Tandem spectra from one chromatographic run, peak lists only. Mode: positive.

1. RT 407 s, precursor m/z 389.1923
strong (>30%): 99.9842 213.1473 267.0968 282.9836 326.1442 331.1731 346.0612 349.1752 359.0731 380.0316

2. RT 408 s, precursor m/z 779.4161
strong (>30%): 779.4257
medium (5-30%): 243.0858 482.2691 525.2123 535.3018 693.9965 775.4038 775.4464 776.4261 777.4029

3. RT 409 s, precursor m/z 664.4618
strong (>30%): 664.4689
medium (5-30%): 89.0561 133.0828 175.9869 188.0831 277.2159 279.1573 369.1139 390.2020 647.4451

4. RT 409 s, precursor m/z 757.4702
strong (>30%): 757.4737
medium (5-30%): 81.0647 133.0842 171.0666 175.0931 333.1771 413.1835 550.1253 673.4679 753.5308

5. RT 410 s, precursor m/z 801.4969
strong (>30%): 801.4941
medium (5-30%): 133.0868 189.1351 293.2086 299.7674 350.2356 377.1884 638.4537 797.5401 798.5433

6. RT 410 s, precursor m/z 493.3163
strong (>30%): 493.3154
medium (5-30%): 89.0539 120.0739 224.9863 315.0954 323.7361 327.2050 378.0757 417.0224 471.1348

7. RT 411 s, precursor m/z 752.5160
strong (>30%): 752.5205
medium (5-30%): 87.0415 89.0581 175.0962 230.8573 283.1613 339.3041 366.0597 575.3344 650.3728

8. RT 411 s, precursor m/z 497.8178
strong (>30%): 89.0559 133.0823 177.1099 207.0495 221.1347 232.1292 243.1550 254.1407 489.8161 497.8186

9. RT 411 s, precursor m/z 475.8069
strong (>30%): 89.0558 133.0832 147.0757 177.1125 188.1051 299.1130 305.1555 437.2364 467.7885
medium (5-30%): 276.1550

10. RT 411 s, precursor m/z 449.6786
strong (>30%): 84.0420 130.0461 449.6780
medium (5-30%): 160.0579 177.0299 252.0993 259.1070 327.2022 418.1658 441.1700

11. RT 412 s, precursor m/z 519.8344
strong (>30%): 89.0564 133.0844 177.1142 221.1399 276.1646 503.3123 511.3218
medium (5-30%): 305.1581 348.2230 349.1796

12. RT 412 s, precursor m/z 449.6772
strong (>30%): 130.0481 449.6777
medium (5-30%): 76.0358 84.0400 177.0283 385.1607 412.1610 419.6653 441.1704 441.6652

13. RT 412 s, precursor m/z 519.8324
strong (>30%): 89.0551 133.0842 166.0866 177.1096 210.1185 221.1343 276.1561 498.4970 507.4993 511.3149

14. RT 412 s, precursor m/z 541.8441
strong (>30%): 89.0563 133.0841 177.1115
medium (5-30%): 145.0573 221.1366 254.1418 507.4948 525.2831 533.8333 539.3468

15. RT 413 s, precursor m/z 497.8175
strong (>30%): 85.0270 89.0549 133.0832 177.1116 254.1397 261.1353 276.1554 489.8126 495.2528 495.3030

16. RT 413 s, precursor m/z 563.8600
strong (>30%): 89.0569 133.0843 166.0872 173.0922 177.1102 221.1366 276.1557 481.2634 555.3507 563.8538

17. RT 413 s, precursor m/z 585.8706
strong (>30%): 89.0545 171.1056 175.0951 188.1039 254.1410 437.2431 525.2888 574.8773 582.3652 584.3610

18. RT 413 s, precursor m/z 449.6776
strong (>30%): 84.0409 130.0468 412.1640 449.6763
medium (5-30%): 243.0488 409.1530 412.6594 418.1516 433.6604 441.1659

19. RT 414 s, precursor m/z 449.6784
strong (>30%): 130.0482 449.6772
medium (5-30%): 84.0395 133.0438 133.0843 273.1179 295.1516 394.1059 411.1792 441.1705

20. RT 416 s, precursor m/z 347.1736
strong (>30%): 347.1737
medium (5-30%): 132.0231 143.0242 149.0472 154.0163 156.0315 191.0398 313.1674 313.2017 331.2166

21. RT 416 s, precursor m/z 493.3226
strong (>30%): 493.3160
medium (5-30%): 172.0601 199.1390 201.0813 302.0290 319.0646 397.0922 437.1624 447.7404 456.1086

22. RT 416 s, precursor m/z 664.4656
strong (>30%): 133.0825 664.4634
medium (5-30%): 89.0566 117.0667 159.1201 177.1113 443.1452 505.8952 518.8391 647.4412

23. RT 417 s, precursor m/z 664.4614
strong (>30%): 664.4622
medium (5-30%): 121.0618 165.0953 271.0198 359.2244 541.1104 547.2204 569.3433 647.4289 648.4352

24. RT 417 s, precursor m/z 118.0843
strong (>30%): 118.0853
medium (5-30%): 103.5390

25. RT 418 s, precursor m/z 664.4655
strong (>30%): 664.4688
medium (5-30%): 89.0549 233.1869 247.2000 328.7978 467.1553 519.3317 597.1863 647.4495 648.4538

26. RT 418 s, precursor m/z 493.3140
strong (>30%): 493.3171
medium (5-30%): 171.0624 348.1672 409.1099 429.1849 436.2497 439.2114 458.5513 491.2313 491.2733

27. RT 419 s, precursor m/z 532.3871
strong (>30%): 515.3675 532.3882
medium (5-30%): 131.1015 274.9171 277.2146 278.2187 457.0948 516.3768 529.2759 530.2661

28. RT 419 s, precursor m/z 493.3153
strong (>30%): 493.3161
medium (5-30%): 89.0523 171.0647 229.1555 245.0878 281.1841 332.9999 454.0633 466.2366 490.8206

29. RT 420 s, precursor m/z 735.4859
strong (>30%): 735.4858
medium (5-30%): 177.1151 259.1060 281.1739 301.2219 365.2874 573.3944 732.5282
weak (<5%): 89.0582 156.1043

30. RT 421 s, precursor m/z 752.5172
strong (>30%): 511.2570 543.3675 752.5077
medium (5-30%): 91.0399 339.2419 469.3571 525.3563 527.3798 571.4732 733.5253

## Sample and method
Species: Citrus sinensis
Mass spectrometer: maXis 4G
Study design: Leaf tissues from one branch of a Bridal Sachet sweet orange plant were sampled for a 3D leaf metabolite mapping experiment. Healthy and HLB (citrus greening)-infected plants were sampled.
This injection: extract: ethanol (100%); material: leaf
Dataset: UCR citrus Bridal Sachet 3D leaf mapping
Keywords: citrus, orange, HLB, greening, leaf
